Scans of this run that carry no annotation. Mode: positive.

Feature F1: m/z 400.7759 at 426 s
<pre>
86.097 2;
124.997 1;
163.016 4;
297.271 1;
309.209 100;
400.778 18
</pre>

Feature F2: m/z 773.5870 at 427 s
<pre>
146.982 2;
184.073 17;
492.346 5;
579.532 4;
601.517 10;
725.504 15;
762.598 100;
763.604 9;
773.587 17
</pre>

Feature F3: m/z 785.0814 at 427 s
<pre>
146.982 16;
455.250 4;
514.332 4;
579.531 20;
580.537 24;
601.516 50;
602.519 51;
725.507 72;
726.512 100;
727.527 2;
782.056 3;
783.069 4;
785.083 56
</pre>

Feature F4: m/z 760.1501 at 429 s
<pre>
73.046 13;
184.072 54;
223.065 7;
281.052 50;
281.065 17;
355.066 47;
355.075 19;
371.095 60;
371.108 60;
505.105 100
</pre>

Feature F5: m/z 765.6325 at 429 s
<pre>
184.073 100;
185.076 40;
186.079 30;
187.080 5;
579.535 13;
580.538 92;
763.144 5
</pre>

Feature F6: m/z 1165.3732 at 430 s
<pre>
536.551 4;
725.508 9;
784.579 87;
784.608 31;
785.588 45;
785.617 14;
1165.366 100;
1165.390 10
</pre>

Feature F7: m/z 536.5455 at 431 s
<pre>
252.269 6;
253.271 9;
254.276 5;
264.267 58;
265.271 100;
266.276 48;
270.279 1;
271.283 3;
282.278 7;
283.283 12;
284.284 8;
506.518 7;
518.521 18;
534.825 2
</pre>

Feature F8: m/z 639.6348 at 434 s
<pre>
88.113 41;
252.270 1;
264.268 7;
282.276 1;
516.510 2;
534.523 19;
552.532 8;
552.563 2;
637.614 1;
637.636 1;
639.639 100
</pre>

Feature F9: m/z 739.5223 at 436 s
<pre>
290.930 2;
389.173 1;
413.273 1;
428.217 1;
432.213 1;
445.204 4;
463.208 1;
525.174 2;
543.178 6;
561.183 1;
568.205 2;
568.235 1;
579.531 50;
580.510 1;
580.540 4;
582.876 1;
586.219 19;
599.192 1;
599.212 2;
629.278 3;
679.529 1;
680.515 1;
715.446 2;
715.467 2;
716.479 1;
718.009 2;
737.174 1;
739.525 100
</pre>

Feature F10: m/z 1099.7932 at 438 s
<pre>
296.296 1;
537.385 2;
543.172 2;
574.516 3;
579.530 30;
580.534 12;
586.205 1;
601.518 4;
715.461 3;
720.518 2;
720.550 11;
721.553 11;
742.525 16;
743.534 1;
851.438 1;
1099.795 100
</pre>

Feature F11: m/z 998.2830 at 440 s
<pre>
207.033 1;
221.079 1;
223.061 1;
267.000 2;
281.048 6;
297.085 1;
341.018 7;
355.070 16;
371.102 17;
415.036 1;
429.091 13;
445.118 10;
503.102 7;
519.141 2;
593.136 1;
593.163 1;
667.182 1;
725.149 1;
741.168 1;
936.480 1;
938.343 1;
947.209 2;
963.250 12;
980.418 1;
995.080 1;
998.287 100
</pre>

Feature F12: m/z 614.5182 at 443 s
<pre>
83.084 2;
100.113 23;
238.959 1;
267.001 3;
281.014 6;
295.034 1;
309.045 1;
309.099 1;
385.177 1;
413.275 1;
549.322 1;
561.353 1;
563.342 7;
563.381 1;
579.370 7;
597.376 2;
612.549 2;
612.615 1;
614.515 100
</pre>

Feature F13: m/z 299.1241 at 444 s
<pre>
57.073 8;
96.952 19;
103.131 1;
112.927 1;
117.075 1;
127.051 2;
130.938 86;
143.116 1;
153.014 7;
154.916 1;
180.929 2;
180.976 2;
187.001 100;
216.939 4;
216.950 4;
239.010 2;
240.949 2;
243.066 30;
243.088 2;
257.941 1;
281.112 1;
299.125 48
</pre>

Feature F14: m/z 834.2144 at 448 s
<pre>
207.031 1;
223.061 3;
266.997 4;
281.047 8;
297.077 2;
341.017 7;
355.068 26;
371.099 27;
415.038 1;
429.088 8;
445.117 11;
445.158 1;
447.093 1;
503.101 1;
521.096 1;
774.414 3;
834.217 100
</pre>

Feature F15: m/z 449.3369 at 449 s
<pre>
59.063 52;
241.057 1;
350.345 1;
449.338 100
</pre>

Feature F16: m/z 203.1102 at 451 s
<pre>
60.046 17;
71.954 11;
82.998 100;
101.010 54;
101.950 18;
102.092 29;
102.102 5;
102.966 10;
143.021 28;
143.058 94;
143.080 12;
161.964 24;
186.074 14
</pre>

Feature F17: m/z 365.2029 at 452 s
<pre>
58.089 13;
80.953 19;
84.085 27;
88.118 8;
98.977 32;
127.090 24;
152.043 5;
170.929 22;
180.079 17;
201.009 18;
203.047 42;
210.088 6;
244.920 100;
264.139 27;
304.843 15;
304.934 29;
304.964 15;
304.984 26;
307.276 7;
320.973 9;
347.174 8
</pre>

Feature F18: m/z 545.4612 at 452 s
<pre>
191.106 16;
219.098 2;
265.175 3;
275.161 10;
384.310 3;
414.266 2;
425.230 7;
517.454 48;
517.481 11;
545.462 100
</pre>

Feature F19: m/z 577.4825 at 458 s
<pre>
102.130 1;
149.096 1;
191.110 1;
211.152 1;
233.183 1;
277.214 1;
359.191 1;
413.269 5;
433.364 1;
448.257 1;
456.932 1;
461.396 1;
489.384 1;
517.230 1;
517.265 2;
517.401 1;
517.459 32;
545.465 1;
559.490 2;
560.390 6;
575.644 2;
577.477 100
</pre>

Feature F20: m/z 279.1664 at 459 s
<pre>
54.989 3;
57.072 1;
88.116 2;
98.976 100;
99.972 1;
121.027 2;
149.023 35;
154.078 1;
158.996 35;
159.032 73;
171.040 2;
201.047 15;
201.071 1;
205.086 3;
219.020 3;
219.052 17;
219.089 19
</pre>

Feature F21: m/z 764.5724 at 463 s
<pre>
102.128 13;
551.328 1;
579.534 13;
607.387 1;
663.455 3;
764.570 100
</pre>

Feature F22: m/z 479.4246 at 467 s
<pre>
88.113 100;
89.116 23
</pre>

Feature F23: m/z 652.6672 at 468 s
<pre>
88.114 23;
322.277 1;
327.355 2;
565.563 14;
590.792 3;
635.291 2;
650.642 1;
652.673 100
</pre>

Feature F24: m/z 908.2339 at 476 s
<pre>
207.033 1;
223.062 2;
266.998 3;
281.051 6;
297.080 2;
341.018 6;
355.069 19;
371.100 21;
415.040 1;
429.086 10;
445.119 16;
503.104 1;
519.142 3;
521.112 1;
908.235 100
</pre>

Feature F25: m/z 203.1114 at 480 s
<pre>
60.049 11;
71.963 8;
79.054 2;
82.999 100;
84.999 2;
101.009 63;
101.950 25;
102.092 21;
102.129 9;
102.137 4;
102.958 2;
105.072 2;
111.003 7;
120.938 1;
125.021 2;
126.069 4;
142.971 6;
143.015 32;
143.056 83;
143.080 4;
151.077 4;
161.067 10;
161.116 8;
161.966 10;
161.984 3;
186.110 2;
186.182 4;
203.111 19
</pre>

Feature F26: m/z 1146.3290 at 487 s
<pre>
207.030 1;
221.085 1;
267.000 2;
281.049 3;
295.104 1;
297.081 1;
341.017 3;
355.069 11;
371.101 11;
415.041 1;
429.086 9;
445.117 7;
503.111 3;
519.132 1;
577.130 1;
651.137 1;
889.221 1;
1095.259 1;
1111.282 10;
1142.650 1;
1146.317 100
</pre>

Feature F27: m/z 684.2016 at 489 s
<pre>
73.049 1;
147.065 2;
207.032 3;
221.084 6;
266.998 3;
281.051 4;
295.102 1;
324.986 1;
341.017 21;
355.069 13;
400.983 3;
429.088 31;
445.118 1;
475.002 1;
489.052 1;
682.018 1;
684.200 100
</pre>

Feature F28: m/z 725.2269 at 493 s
<pre>
59.063 15;
335.113 3;
335.128 2;
413.259 3;
413.275 5;
725.224 100
</pre>

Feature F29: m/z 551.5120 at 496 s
<pre>
107.048 12;
108.053 8;
109.056 3;
149.058 13;
149.070 2;
150.063 17;
151.063 14;
152.068 4;
163.109 6;
164.112 5;
167.064 10;
168.070 11;
169.073 5;
170.081 3;
207.126 5;
221.179 2;
420.352 11;
421.359 42;
421.381 6;
422.356 55;
476.430 9;
477.413 21;
477.432 14;
478.420 100;
478.462 7;
534.482 31;
534.528 2;
551.510 89
</pre>

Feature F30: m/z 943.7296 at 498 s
<pre>
413.265 100;
414.739 1;
553.425 2;
553.456 28;
943.722 25
</pre>

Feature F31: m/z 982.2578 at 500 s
<pre>
223.062 1;
266.999 2;
281.051 5;
297.081 2;
341.017 6;
355.069 17;
371.099 18;
429.088 8;
445.118 12;
503.102 2;
519.135 3;
521.118 1;
595.137 1;
982.254 100
</pre>

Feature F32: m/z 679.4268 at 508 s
<pre>
343.052 1;
399.115 4;
455.178 12;
511.242 77;
567.304 33;
581.537 4;
623.369 38;
679.427 100
</pre>

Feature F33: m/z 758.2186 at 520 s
<pre>
147.065 2;
207.031 2;
221.083 4;
266.998 1;
281.050 20;
295.102 1;
326.965 2;
341.016 10;
355.069 6;
415.036 6;
429.087 11;
475.001 1;
503.105 15;
741.192 1;
755.799 1;
758.218 100
</pre>

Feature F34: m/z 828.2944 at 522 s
<pre>
88.088 5;
88.114 100;
121.065 3;
243.072 6;
243.079 4;
299.147 4;
351.139 10;
352.136 15;
352.157 7;
407.188 18;
413.287 2;
540.437 8;
573.388 9;
589.404 13;
645.462 6;
680.038 10;
708.071 13;
745.521 13;
768.209 30;
768.465 3;
788.719 3;
810.117 3
</pre>

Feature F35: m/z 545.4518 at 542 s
<pre>
177.092 1;
191.108 2;
205.157 1;
219.102 12;
233.153 2;
247.172 2;
275.162 12;
293.169 3;
365.141 2;
414.274 1;
485.217 1;
510.340 2;
545.454 100
</pre>

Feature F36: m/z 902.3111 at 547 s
<pre>
88.114 100;
643.339 21;
738.441 11;
766.758 6;
842.090 12;
842.178 18;
842.454 42
</pre>

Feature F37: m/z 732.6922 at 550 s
<pre>
88.113 12;
177.113 1;
585.856 1;
670.779 1;
714.780 1;
715.482 1;
715.565 2;
715.603 1;
730.324 1;
732.696 100
</pre>

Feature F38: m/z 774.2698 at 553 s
<pre>
147.072 2;
207.030 3;
208.037 4;
209.028 2;
221.085 11;
222.083 4;
223.084 5;
281.052 6;
282.054 2;
283.036 2;
295.097 12;
296.104 4;
296.142 2;
297.096 6;
369.115 5;
369.129 5;
370.125 4;
371.112 6;
445.139 2;
469.665 4;
612.909 2;
613.892 22;
614.886 4;
678.165 2;
714.177 2;
715.441 2;
757.243 6;
774.266 100
</pre>

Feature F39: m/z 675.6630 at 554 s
<pre>
360.351 50;
638.587 1;
640.625 100;
658.634 4;
675.663 17
</pre>

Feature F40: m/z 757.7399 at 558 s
<pre>
55.058 1;
83.087 2;
100.113 25;
281.049 1;
337.241 10;
338.244 8;
397.294 1;
398.293 1;
503.102 1;
637.538 1;
696.586 1;
697.584 27;
755.330 1;
757.740 100
</pre>

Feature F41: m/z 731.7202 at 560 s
<pre>
74.063 8;
74.098 29;
88.112 9;
337.238 8;
369.349 18;
629.524 19;
640.629 6;
731.726 100
</pre>

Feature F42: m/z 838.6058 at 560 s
<pre>
382.335 3;
419.244 14;
498.309 3;
521.262 1;
680.616 3;
761.485 8;
761.508 6;
761.544 2;
773.539 12;
773.575 1;
777.583 1;
778.586 100;
791.519 1;
791.545 5;
821.594 2;
838.615 91
</pre>

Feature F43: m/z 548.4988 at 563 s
<pre>
102.126 1;
107.050 16;
121.071 1;
149.059 38;
163.112 6;
167.069 25;
205.126 2;
219.173 2;
273.173 4;
313.238 3;
317.099 2;
401.217 4;
419.350 82;
451.358 1;
475.411 100;
489.236 3;
513.332 1;
531.347 2;
531.364 3;
531.399 2;
531.455 4;
531.476 13;
548.499 85
</pre>

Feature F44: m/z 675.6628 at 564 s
<pre>
360.351 14;
640.625 100;
658.635 2;
675.667 10
</pre>

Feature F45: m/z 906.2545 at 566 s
<pre>
147.066 1;
207.032 1;
221.083 4;
266.999 1;
281.050 5;
295.102 1;
341.017 6;
355.068 14;
369.121 1;
400.984 1;
415.035 1;
429.087 19;
489.056 1;
503.105 2;
577.125 1;
651.142 1;
889.231 2;
903.369 1;
906.255 100
</pre>

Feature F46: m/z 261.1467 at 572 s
<pre>
54.986 3;
82.996 2;
98.975 100;
99.979 32;
101.950 4;
140.001 17;
140.964 9;
141.001 13;
141.011 8;
141.040 17;
156.983 6;
158.995 13;
159.033 24;
159.970 6;
159.996 20;
160.034 20;
180.977 8;
200.018 4;
200.059 8;
200.927 7;
201.010 4;
201.021 7;
201.062 15;
201.099 6;
219.119 5;
220.061 5;
220.104 2;
242.973 3
</pre>

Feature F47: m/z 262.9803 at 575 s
<pre>
71.953 1;
82.998 16;
98.974 2;
98.983 1;
101.009 17;
101.951 22;
104.992 42;
105.025 2;
132.139 2;
142.975 9;
143.019 8;
143.034 1;
143.055 33;
162.007 9;
180.978 8;
203.024 1;
203.036 4;
203.077 7;
203.113 23;
222.067 1;
262.982 100
</pre>

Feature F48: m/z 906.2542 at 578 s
<pre>
207.031 1;
221.084 3;
266.997 1;
281.051 4;
295.101 1;
341.017 4;
355.069 11;
400.988 1;
415.040 1;
429.087 15;
503.101 1;
889.230 1;
906.250 100
</pre>

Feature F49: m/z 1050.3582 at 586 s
<pre>
88.112 18;
930.135 3;
937.562 3;
954.771 5;
965.775 5;
990.806 5;
999.814 7;
1050.346 100
</pre>

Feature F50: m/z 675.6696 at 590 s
<pre>
303.304 2;
321.316 6;
338.340 32;
360.349 1;
640.623 11;
658.646 100;
675.672 14
</pre>

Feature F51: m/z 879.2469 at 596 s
<pre>
207.033 5;
221.086 4;
223.064 7;
266.998 8;
281.050 21;
282.053 5;
283.046 2;
297.087 8;
341.014 19;
343.011 3;
355.068 59;
356.069 22;
357.069 10;
371.099 49;
372.098 10;
373.097 11;
415.029 2;
429.086 20;
430.093 6;
431.087 5;
445.115 28;
446.111 5;
447.118 4;
503.103 2;
519.129 3;
819.389 4;
819.440 8;
879.250 100
</pre>

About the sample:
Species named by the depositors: Homo sapiens
Study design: Obese subfertile women underwent a very low energy diet with liquid meal replacement or standard dietary counseling and education. Plasma was profiled before and after the intervention to assess metabolic effects of weight reduction.
Dataset: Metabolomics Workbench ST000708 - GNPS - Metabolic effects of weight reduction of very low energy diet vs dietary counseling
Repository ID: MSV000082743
